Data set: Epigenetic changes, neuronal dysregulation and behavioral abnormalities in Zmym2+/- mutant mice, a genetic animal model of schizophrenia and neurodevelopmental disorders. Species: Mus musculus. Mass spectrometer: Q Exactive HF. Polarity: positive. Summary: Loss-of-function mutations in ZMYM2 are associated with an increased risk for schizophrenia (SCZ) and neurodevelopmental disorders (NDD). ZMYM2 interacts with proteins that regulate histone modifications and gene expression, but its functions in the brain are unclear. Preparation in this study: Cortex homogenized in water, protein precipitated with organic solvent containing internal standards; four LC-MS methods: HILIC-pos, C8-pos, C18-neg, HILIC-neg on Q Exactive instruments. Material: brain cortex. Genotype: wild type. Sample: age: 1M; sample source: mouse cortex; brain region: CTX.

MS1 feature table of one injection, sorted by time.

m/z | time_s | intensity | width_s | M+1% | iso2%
700.527 | 335 | 4.7e5 | 3 | 36 | -
152.057 | 336 | 8.8e5 | 2 | 7 | -
747.574 | 336 | 8.7e5 | 3 | 23 | 5
196.170 | 336 | 6.2e5 | 2 | - | -
746.571 | 336 | 1.8e6 | 4 | - | -
144.982 | 336 | 1.3e6 | 3 | - | -
742.539 | 336 | 8.4e5 | 4 | 46 | -
244.079 | 337 | 4.7e5 | 5 | 11 | -
302.269 | 337 | 3.1e5 | 3 | - | -
674.511 | 337 | 2.4e5 | 4 | 40 | -
123.056 | 338 | 3.5e5 | 2 | - | -
716.522 | 338 | 1.1e6 | 3 | 42 | -
118.065 | 338 | 2.8e5 | 10 | - | -
704.559 | 338 | 5.7e5 | 3 | 45 | 12
124.087 | 339 | 1.1e6 | 4 | - | -
344.228 | 339 | 6.4e5 | 5 | 15 | -
124.087 | 339 | 1.1e6 | 1 | - | -
186.222 | 340 | 5.2e5 | 2 | - | -
690.506 | 340 | 3.5e5 | 4 | 44 | -
114.066 | 341 | 3.3e5 | 11 | - | -
137.046 | 341 | 3.3e6 | 3 | - | -
360.362 | 341 | 1.4e6 | 5 | 27 | 5
788.542 | 341 | 2.4e5 | 5 | 50 | -
125.071 | 341 | 1.1e6 | 11 | - | -
137.046 | 342 | 3.6e6 | 1 | - | -
242.284 | 342 | 2.9e6 | 3 | 16 | 2
124.087 | 342 | 1.2e6 | 4 | - | -
600.484 | 342 | 6.5e5 | 3 | 42 | 9
137.065 | 342 | 5.4e5 | 2 | - | -
118.065 | 342 | 3.5e5 | 52 | - | -
140.107 | 343 | 3.6e5 | 8 | - | -
286.274 | 344 | 4.6e5 | 21 | 22 | -
586.468 | 344 | 4.5e5 | 4 | 43 | 9
123.056 | 344 | 4.4e5 | 6 | - | -
358.331 | 344 | 3.2e5 | 17 | - | -
572.452 | 345 | 7.7e5 | 3 | 35 | 7
331.303 | 345 | 2.7e5 | 19 | - | -
144.982 | 345 | 1.9e6 | 9 | - | -
256.300 | 345 | 3.7e5 | 3 | - | -
123.056 | 345 | 4.5e5 | 3 | - | -
270.316 | 347 | 1.3e6 | 3 | 22 | -
330.300 | 347 | 1.1e6 | 20 | - | -
558.436 | 347 | 4.4e5 | 3 | 32 | 7
144.982 | 347 | 2.0e6 | 2 | - | -
124.087 | 347 | 1.3e6 | 4 | - | -
304.300 | 347 | 3.5e6 | 3 | 23 | 2
186.222 | 347 | 8.1e5 | 10 | - | -
123.056 | 347 | 4.6e5 | 2 | - | -
166.098 | 348 | 4.8e5 | 14 | - | -
148.061 | 348 | 4.0e5 | 7 | - | -
100.076 | 348 | 1.9e6 | 2 | - | -
242.284 | 349 | 1.6e6 | 3 | 17 | 2
309.326 | 349 | 1.5e6 | 3 | 20 | 3
123.056 | 349 | 5.1e5 | 3 | - | -
182.985 | 349 | 4.2e5 | 13 | - | -
148.061 | 350 | 4.5e5 | 2 | - | -
244.263 | 350 | 1.1e6 | 12 | - | -
455.421 | 350 | 4.8e5 | 6 | 28 | -
368.425 | 350 | 2.3e6 | 3 | 26 | 4
125.071 | 350 | 9.3e5 | 3 | - | -
132.102 | 350 | 2.7e5 | 36 | - | -
136.062 | 351 | 4.8e5 | 2 | - | -
332.279 | 351 | 2.6e5 | 3 | 23 | -
158.027 | 351 | 5.1e5 | 22 | - | -
411.394 | 351 | 3.5e5 | 3 | 28 | -
444.405 | 351 | 3.0e5 | 3 | 30 | -
144.982 | 351 | 2.2e6 | 4 | - | -
147.076 | 351 | 3.0e5 | 8 | - | -
148.061 | 352 | 5.4e5 | 4 | - | -
288.254 | 352 | 8.6e5 | 4 | 18 | -
182.985 | 352 | 4.3e5 | 5 | - | -
288.281 | 352 | 2.9e5 | 6 | - | -
428.373 | 352 | 2.4e5 | 4 | 27 | -
286.310 | 352 | 6.1e5 | 3 | 19 | -
258.108 | 352 | 3.4e5 | 4 | 12 | -
318.328 | 352 | 2.9e5 | 21 | - | -
281.295 | 353 | 2.7e6 | 3 | 20 | 2
146.980 | 353 | 1.1e6 | 18 | - | -
125.071 | 353 | 9.2e5 | 2 | - | -
310.310 | 353 | 4.6e5 | 3 | 22 | -
112.051 | 353 | 4.0e5 | 4 | - | -
214.253 | 353 | 2.6e5 | 3 | 17 | -
340.394 | 353 | 5.6e5 | 3 | 23 | -
330.336 | 353 | 3.9e5 | 5 | 22 | -
358.368 | 353 | 3.3e5 | 3 | 21 | -
284.295 | 353 | 1.6e6 | 3 | 18 | 2
202.071 | 353 | 5.9e5 | 8 | - | -
796.585 | 353 | 4.5e5 | 3 | 43 | 13
515.442 | 353 | 4.4e5 | 3 | 34 | -
147.077 | 353 | 2.8e5 | 7 | - | -
144.982 | 354 | 2.4e6 | 2 | - | -
114.066 | 354 | 3.1e5 | 4 | - | -
186.222 | 354 | 9.9e5 | 5 | - | -
123.056 | 354 | 4.9e5 | 2 | - | -
148.061 | 354 | 4.7e5 | 2 | - | -
344.316 | 354 | 2.7e5 | 3 | 19 | -
196.170 | 354 | 9.5e5 | 8 | - | -
246.095 | 354 | 3.2e5 | 7 | - | -
165.114 | 354 | 1.8e6 | 6 | - | -
272.295 | 354 | 4.9e5 | 18 | 24 | -
